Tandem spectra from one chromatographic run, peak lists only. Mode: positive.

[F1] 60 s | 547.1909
mass,RA
162.076,12
178.997,11
188.054,17
233.080,18
237.033,17
267.157,26
281.084,15
282.018,11
308.100,13
312.112,13
337.107,100
338.105,25
343.953,15
365.144,23
376.938,12
377.100,14
381.091,14
388.078,20
393.076,17
442.817,15
485.003,13
527.194,13

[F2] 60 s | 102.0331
mass,RA
79.017,42
84.959,20
87.940,12
88.023,100
89.025,32
91.028,31
97.031,38

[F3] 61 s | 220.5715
mass,RA
105.032,100
107.035,60
115.975,58
125.859,48
132.979,46
144.004,58
158.993,43
160.988,45
161.051,43
172.041,49
177.953,55
177.982,47
178.017,45
178.118,47
183.992,51
196.947,70
197.015,65
197.054,88
203.031,65
209.068,68
210.060,57
215.049,40

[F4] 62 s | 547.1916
mass,RA
87.044,11
105.035,10
121.103,10
183.036,10
233.079,19
234.087,13
236.082,9
261.108,11
337.102,100
338.103,26
339.117,10
343.035,10
372.862,14
375.067,13
399.079,9
399.921,10
408.491,13
451.076,10
473.111,11
485.262,9
507.090,10
521.009,9

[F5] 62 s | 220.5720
mass,RA
105.033,100
134.944,34
139.091,37
142.064,43
142.980,33
144.004,61
160.989,36
163.075,30
164.975,20
167.017,46
176.971,45
177.988,39
178.979,46
181.032,41
197.012,54
203.029,34
203.151,33
206.105,29
209.064,49
210.066,39
216.220,7
219.029,23

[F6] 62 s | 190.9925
mass,RA
87.040,19
95.082,21
105.975,20
106.978,19
120.983,16
125.967,21
125.986,35
126.937,25
130.084,36
141.983,18
143.044,18
143.999,28
148.968,19
153.048,20
160.088,19
160.106,22
166.983,17
167.978,100
168.981,51
169.966,23
171.072,17
188.071,18

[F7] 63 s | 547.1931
mass,RA
105.029,9
133.971,10
150.965,12
185.029,10
197.006,9
231.196,12
233.083,14
253.050,9
261.106,15
269.986,12
337.107,100
337.167,13
338.107,51
339.115,11
340.944,9
353.054,11
358.077,10
371.075,9
373.046,9
517.173,9
518.951,9
530.633,10

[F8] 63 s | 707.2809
mass,RA
289.029,11
336.403,13
344.149,15
353.031,16
365.136,100
365.196,13
366.142,25
367.134,16
369.300,18
371.374,11
389.177,13
407.063,18
412.189,15
415.149,11
424.178,11
451.960,17
460.423,15
466.741,12
506.065,11
523.081,11
535.932,13
691.511,13

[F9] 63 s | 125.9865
mass,RA
79.017,44
82.064,35
84.959,100
84.997,9
85.964,26
92.086,20
102.967,23
111.995,54
116.999,28

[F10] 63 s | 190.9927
mass,RA
83.052,28
84.964,28
105.003,25
105.072,25
105.964,35
123.999,28
125.987,51
126.946,21
130.084,36
138.986,27
139.981,24
140.983,22
143.998,24
144.970,39
145.018,21
149.938,21
149.968,46
152.046,29
154.980,22
162.011,25
167.979,100
168.978,34

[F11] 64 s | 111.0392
mass,RA
88.024,89
97.033,100
99.013,73
100.027,84
105.017,89

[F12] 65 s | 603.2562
mass,RA
149.065,11
220.217,12
261.109,33
285.071,13
295.186,10
337.100,15
365.136,100
365.195,12
366.041,13
366.138,35
366.375,9
407.058,12
409.045,10
422.971,9
431.081,9
471.659,9
505.086,12
518.032,9
539.948,9
547.789,10
558.135,11
591.972,9

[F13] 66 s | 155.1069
mass,RA
93.069,45
95.049,100
95.096,39
97.031,68
97.989,38
101.061,37
105.029,42
109.100,32
112.069,39
137.097,56
138.101,48
139.007,43
141.070,54
142.035,49
155.105,69

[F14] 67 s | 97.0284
mass,RA
82.010,100

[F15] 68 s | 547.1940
mass,RA
116.964,14
160.999,28
229.073,16
238.100,18
247.089,15
261.110,16
262.109,16
286.934,14
317.141,15
337.107,100
338.109,61
338.909,22
339.110,15
359.241,17
367.857,18
372.056,21
417.693,16
459.549,17
482.123,15
484.991,17
516.310,15
519.527,21

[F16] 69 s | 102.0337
mass,RA
79.017,100
80.025,41
84.960,28
84.977,40
85.063,19
88.022,26
91.028,35
97.029,36
100.033,23

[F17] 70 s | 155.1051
mass,RA
93.069,25
95.084,32
105.034,91
106.030,35
109.104,27
123.040,41
128.021,30
131.952,33
137.063,47
155.105,100

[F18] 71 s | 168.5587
mass,RA
98.955,86
105.031,45
105.977,44
107.966,60
109.119,58
124.046,46
125.989,43
126.027,38
126.952,71
132.901,49
133.013,59
134.949,50
139.984,56
141.867,44
144.960,54
149.056,68
149.967,100
150.968,68
151.035,54
151.111,46
165.095,76
166.021,40

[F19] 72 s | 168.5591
mass,RA
91.055,68
100.989,69
105.037,74
110.005,65
120.035,66
127.112,73
129.024,100
133.018,82
139.979,61
141.983,69
142.979,65
143.999,80
145.022,89
145.056,78
145.962,80
146.968,79
150.065,78
155.002,71
155.040,77
155.097,63
156.106,77
158.037,73

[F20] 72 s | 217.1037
mass,RA
105.033,83
125.096,62
128.986,54
143.997,62
155.035,50
158.085,60
160.993,100
162.008,51
173.052,58
176.931,58
179.002,63
183.136,60
188.101,95
190.003,53
191.057,77
193.951,50
194.943,76
195.052,85
200.073,67
201.083,78
207.064,99
215.023,77

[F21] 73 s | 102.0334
mass,RA
79.018,93
80.969,2
82.023,8
84.959,13
88.023,100
89.027,8
93.982,7
97.029,40
100.024,9
100.035,8
100.094,2

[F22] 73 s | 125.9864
mass,RA
84.959,100
88.022,91
88.950,67
97.099,55
97.133,48
99.001,49
103.956,15

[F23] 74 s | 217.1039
mass,RA
84.960,24
105.034,45
113.961,23
125.990,26
135.078,22
150.013,23
155.010,20
155.030,26
158.072,22
161.018,21
163.030,23
165.090,26
173.088,25
176.931,22
176.957,20
181.035,22
187.131,20
194.941,28
195.049,50
204.055,52
207.055,27
217.107,100

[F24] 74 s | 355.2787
mass,RA
134.098,38
161.993,40
163.080,60
164.077,51
175.045,41
179.000,38
197.009,49
217.086,35
251.074,53
261.141,31
274.845,34
285.061,51
291.033,58
293.157,40
295.054,38
296.061,35
297.057,42
312.249,54
323.146,56
331.219,48
337.052,53
355.279,100

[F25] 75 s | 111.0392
mass,RA
77.997,28
79.018,32
82.992,29
87.002,36
88.024,50
88.082,9
97.024,32
97.047,4
97.070,7
97.094,9
97.133,5
98.017,34
99.013,100
99.947,19

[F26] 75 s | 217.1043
mass,RA
84.958,29
105.033,30
125.991,22
133.016,26
133.103,27
144.068,27
154.997,35
155.032,27
160.985,42
164.983,24
173.007,27
179.004,34
183.106,22
187.082,29
195.059,32
195.877,22
201.107,23
204.053,24
204.994,29
209.136,22
215.031,34
217.103,100

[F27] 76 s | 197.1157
mass,RA
80.951,75
85.063,89
105.032,100
105.977,40
110.010,50
111.122,50
132.002,44
139.981,32
144.960,44
146.961,61
152.103,42
156.979,61
164.054,50
166.970,61
167.979,50
172.970,47
173.989,35
178.070,55
179.000,43
179.037,43
179.130,59
197.117,45

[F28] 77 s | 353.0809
mass,RA
105.033,63
135.076,84
160.990,63
163.073,99
164.077,57
208.918,97
223.091,72
229.073,57
235.045,75
247.083,75
269.095,47
294.081,46
307.061,99
308.243,100
313.072,51
327.161,69
328.180,90
331.049,49
331.201,71
333.195,82
334.073,59
341.024,74

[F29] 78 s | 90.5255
mass,RA
74.982,14
78.935,18
79.017,39
88.021,100
88.072,33
89.025,27

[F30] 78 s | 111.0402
mass,RA
88.022,100
97.029,95
98.948,17
102.043,49
109.036,35

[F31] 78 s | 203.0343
mass,RA
96.966,50
97.989,49
105.031,40
114.973,42
123.040,43
125.064,55
126.979,42
130.091,49
143.998,100
144.107,45
146.997,41
153.058,53
161.937,47
162.007,52
164.057,55
171.090,59
174.081,63
176.936,43
179.034,39
180.968,57
181.991,47
188.120,48

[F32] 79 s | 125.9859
mass,RA
84.961,100
85.962,32
95.051,32
97.101,36
98.058,40

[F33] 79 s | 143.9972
mass,RA
84.961,100
85.021,19
88.037,32
88.948,60
97.993,57
104.011,38
107.046,28
109.100,55
115.969,33
116.971,50
122.024,50
125.095,60
125.990,53
126.932,25
127.076,34
133.859,44
134.149,32
141.021,41

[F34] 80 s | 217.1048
mass,RA
101.065,45
102.967,80
105.032,100
106.038,45
113.963,48
125.991,43
155.020,81
156.084,52
159.971,52
174.932,50
176.931,44
178.065,60
178.998,51
183.138,60
186.056,66
192.953,58
194.945,57
200.074,64
205.034,53
206.860,46
207.056,92
215.031,55

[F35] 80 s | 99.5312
mass,RA
79.017,33
88.023,100
97.027,9

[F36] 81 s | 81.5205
mass,RA
79.018,100

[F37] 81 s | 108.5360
mass,RA
87.005,31
89.509,44
97.027,35
98.514,100
100.590,18

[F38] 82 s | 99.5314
mass,RA
78.090,17
79.013,57
82.008,40
88.020,53
90.948,27
97.027,100

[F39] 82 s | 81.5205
mass,RA
79.018,100

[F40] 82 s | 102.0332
mass,RA
79.018,58
84.961,29
87.966,24
88.022,100
88.046,3
89.023,16
91.937,12
97.030,21
99.878,4
100.032,15

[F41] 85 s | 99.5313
mass,RA
82.012,54
89.507,48
97.029,57
99.530,100

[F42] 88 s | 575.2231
mass,RA
144.021,13
210.900,15
233.077,14
261.113,78
262.123,18
295.073,13
297.904,12
301.104,14
319.070,13
337.106,100
338.104,22
338.141,12
365.134,79
366.135,40
401.107,15
413.966,14
458.871,14
501.575,14
532.054,13
532.664,15
555.493,18
560.693,12

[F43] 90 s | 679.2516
mass,RA
105.909,4
309.008,5
336.709,7
337.105,45
338.106,16
339.115,5
364.710,5
365.094,8
365.136,100
366.140,16
367.144,15
398.071,5
414.869,6
421.186,5
498.814,6
519.087,5
537.313,6
541.701,5
570.960,5
637.342,5
642.346,5
676.091,6

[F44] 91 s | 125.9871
mass,RA
80.948,23
84.959,100
99.890,49
102.969,36
115.041,34
124.050,45
125.990,57

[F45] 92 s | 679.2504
mass,RA
334.807,6
337.106,41
338.111,16
338.163,5
339.122,5
345.160,5
363.042,5
365.136,100
365.193,6
366.142,24
367.133,5
367.160,5
369.117,7
369.285,6
489.537,6
505.314,6
512.983,5
551.247,5
554.107,7
576.933,5
614.823,6
620.995,6

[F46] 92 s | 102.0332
mass,RA
78.964,17
79.016,67
79.057,7
82.023,9
84.961,15
88.022,100
88.078,5
97.029,36
100.029,10

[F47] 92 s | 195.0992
mass,RA
119.996,35
124.955,51
126.952,56
129.974,39
135.120,36
136.080,65
138.967,39
147.907,86
149.974,41
151.060,43
152.948,51
154.964,50
156.957,40
156.974,34
167.981,43
170.968,45
172.096,41
172.973,45
176.934,70
177.114,72
185.083,59
195.102,100

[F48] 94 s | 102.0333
mass,RA
79.017,89
82.021,16
84.961,15
88.023,100
90.022,33
91.030,21
97.029,20
97.861,19

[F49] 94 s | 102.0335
mass,RA
79.017,86
82.030,21
83.952,18
84.962,24
88.024,100
88.072,6
89.022,25
90.983,10
92.055,3
97.030,50
100.035,51
102.037,31

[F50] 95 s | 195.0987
mass,RA
90.065,37
108.963,47
113.963,49
122.017,31
125.964,31
131.060,57
136.070,69
142.019,31
147.982,37
150.008,29
151.001,25
151.050,49
163.149,36
167.093,26
167.981,49
170.970,56
171.956,42
172.984,35
178.004,31
183.066,50
185.089,34
195.097,100

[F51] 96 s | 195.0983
mass,RA
84.956,41
89.058,45
97.989,39
107.076,36
125.020,34
130.967,53
136.071,32
136.122,31
136.942,32
146.032,30
153.953,37
160.990,44
164.064,42
167.979,40
168.138,30
171.963,41
174.070,53
179.069,43
179.095,34
182.125,30
191.024,35
195.094,100

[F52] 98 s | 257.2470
mass,RA
101.059,51
103.072,48
105.037,46
112.995,34
117.093,42
143.103,40
145.120,52
154.997,58
163.079,97
167.992,41
187.030,34
187.166,41
197.064,49
211.119,39
216.058,42
223.031,41
228.997,38
235.991,43
237.076,59
239.150,48
240.147,34
257.244,100

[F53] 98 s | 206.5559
mass,RA
105.031,94
114.945,42
141.974,43
144.002,31
148.968,43
149.092,43
159.970,32
160.987,46
161.970,36
163.075,61
164.980,54
165.056,37
170.960,57
177.116,38
179.003,51
182.131,42
185.089,64
188.041,53
195.046,100
196.055,42
196.116,43
197.006,22

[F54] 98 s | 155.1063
mass,RA
85.026,67
88.074,89
95.049,67
105.033,100
106.036,84
109.102,89
112.991,86
114.052,84
116.966,65
130.083,60
131.033,73
132.029,94
137.005,71
137.100,86
144.002,94
147.072,75

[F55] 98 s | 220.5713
mass,RA
101.953,29
105.032,100
106.040,21
107.086,28
130.085,21
137.177,23
138.061,20
158.017,24
163.073,26
178.946,32
179.001,44
179.024,31
179.999,20
183.001,29
196.050,28
197.020,33
197.050,27
203.116,26
209.064,81
214.955,31
218.071,44
219.053,21

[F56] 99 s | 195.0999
mass,RA
89.057,46
105.036,57
107.068,56
110.072,46
128.023,59
129.952,44
129.983,54
133.097,51
134.008,40
136.074,100
144.938,57
149.096,81
151.104,36
152.960,32
159.006,41
167.974,35
169.977,26
172.963,31
173.070,39
195.097,68

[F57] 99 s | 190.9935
mass,RA
88.072,14
97.070,20
109.061,17
110.009,21
116.033,22
123.986,15
125.987,23
126.952,16
130.087,39
136.076,16
139.986,16
140.976,17
144.963,15
144.993,21
149.964,32
150.004,16
167.978,100
168.974,16
173.010,18
178.970,16
189.043,20
190.994,21

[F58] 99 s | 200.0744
mass,RA
105.033,60
123.113,46
140.962,46
142.944,48
146.992,45
155.014,63
156.019,48
157.046,60
157.999,55
158.961,47
159.966,100
168.048,59
172.955,55
172.978,48
173.044,71
181.118,59
181.989,51
183.114,68
190.080,66
191.057,49
195.068,46
200.071,82

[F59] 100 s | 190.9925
mass,RA
86.958,28
113.060,29
124.969,22
125.985,27
130.091,100
139.985,34
143.997,20
144.998,22
149.968,36
151.077,26
152.952,28
155.106,22
158.034,25
161.070,37
162.008,26
166.975,22
167.976,94
168.982,60
172.090,26
172.978,23
173.049,24
173.130,26

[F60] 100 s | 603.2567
mass,RA
163.073,13
243.099,14
244.185,12
259.082,13
259.107,12
261.112,35
333.927,17
357.234,17
365.132,100
365.192,22
366.134,17
409.053,23
422.860,18
430.136,12
441.458,18
442.938,13
448.929,13
514.327,19
517.289,12
562.341,14
569.165,14
590.531,16

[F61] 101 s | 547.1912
mass,RA
169.130,33
182.088,23
189.045,39
199.129,21
233.078,90
260.961,27
287.055,22
321.946,21
323.107,29
337.104,100
338.107,60
339.108,29
365.131,25
373.195,20
375.076,30
403.971,24
407.082,28
411.982,24
420.977,26
430.070,27
432.775,29
463.092,25

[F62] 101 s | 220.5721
mass,RA
105.030,100
106.032,36
144.002,58
160.987,40
162.011,38
162.049,38
163.002,36
163.080,52
178.120,53
178.998,34
180.947,53
186.919,38
191.131,43
192.969,45
195.049,62
195.935,36
197.003,52
202.233,50
207.128,64
209.064,39
215.028,36
218.068,43

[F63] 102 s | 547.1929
mass,RA
158.083,18
232.995,14
233.076,33
235.051,13
239.085,14
286.038,18
298.213,14
313.216,13
314.999,21
337.008,17
337.104,100
338.109,18
357.859,12
365.139,16
406.961,12
420.863,14
427.049,16
453.130,13
509.976,17
510.129,13
526.989,22
527.500,12

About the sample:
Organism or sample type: Homo sapiens
Instrument: maXis (Bruker Daltonics maXis series)
Preparation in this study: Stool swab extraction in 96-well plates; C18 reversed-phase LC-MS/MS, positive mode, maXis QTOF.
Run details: material: human stool
Project: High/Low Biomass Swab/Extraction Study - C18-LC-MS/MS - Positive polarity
